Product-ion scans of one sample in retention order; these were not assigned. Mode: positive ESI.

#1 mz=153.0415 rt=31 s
abundant, over 40% at m/z 153.043.
less abundant, 10 to 40% at m/z 136.037.
low abundance, up to 10% at m/z 141.042 110.033 134.940.

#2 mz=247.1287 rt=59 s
abundant, over 40% at m/z 247.131.
less abundant, 10 to 40% at m/z 118.088 184.094 130.050.
low abundance, up to 10% at m/z 174.995 201.128 230.099 159.012 151.014 191.975 229.120.

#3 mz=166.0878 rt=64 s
abundant, over 40% at m/z 120.083.
less abundant, 10 to 40% at m/z 166.086 121.083 84.960 142.955 102.971.
low abundance, up to 10% at m/z 162.007 125.984 144.001 149.012 149.062 120.982 152.950 118.945.

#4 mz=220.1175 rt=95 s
abundant, over 40% at m/z 220.120.
less abundant, 10 to 40% at m/z 184.099 90.059 212.952 202.106.
low abundance, up to 10% at m/z 116.072 87.047 142.086 189.048 191.040 154.948 156.099 192.966 98.025 173.061 185.101 191.075 178.977 193.104 187.110 160.998.

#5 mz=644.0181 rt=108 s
abundant, over 40% at m/z 644.010.
less abundant, 10 to 40% at m/z 157.101.
low abundance, up to 10% at m/z 430.869 300.935 382.896 479.226 521.726 373.124 641.008 604.017 258.870 521.697 420.836 534.638 291.936 301.963 606.955 398.980.

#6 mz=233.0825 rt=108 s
abundant, over 40% at m/z 231.086.
less abundant, 10 to 40% at m/z 204.979 212.888 171.015 169.086.

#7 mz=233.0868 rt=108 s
abundant, over 40% at m/z 233.089 231.081.
less abundant, 10 to 40% at m/z 171.030 162.997 222.950 145.933 81.070 178.024 189.053 128.072.

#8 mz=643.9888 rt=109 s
abundant, over 40% at m/z 167.004 244.032 561.156 432.977 473.887 284.029 492.921 577.877 372.392 470.699 499.070 487.997 368.920 473.013 596.913.

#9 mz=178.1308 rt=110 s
abundant, over 40% at m/z 91.055 119.047.
less abundant, 10 to 40% at m/z 89.061 92.063 131.003 148.976 84.961.

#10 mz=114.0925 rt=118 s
abundant, over 40% at m/z 114.092 90.950.
low abundance, up to 10% at m/z 100.945.

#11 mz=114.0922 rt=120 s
abundant, over 40% at m/z 114.092.
low abundance, up to 10% at m/z 90.946 108.957 100.946.

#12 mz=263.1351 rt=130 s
abundant, over 40% at m/z 261.130.
less abundant, 10 to 40% at m/z 263.133 165.103.
low abundance, up to 10% at m/z 86.102 200.100 232.029 131.002 183.981 183.002 249.949 199.114 200.201 163.031 162.072 240.933 250.853 216.117 227.863 131.050 249.886 261.326.

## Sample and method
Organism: Homo sapiens
Mass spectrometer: maXis
Study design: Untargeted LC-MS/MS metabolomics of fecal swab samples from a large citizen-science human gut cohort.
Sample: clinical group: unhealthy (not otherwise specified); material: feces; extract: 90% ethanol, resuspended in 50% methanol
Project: AmericanGut3K dataset
Accession: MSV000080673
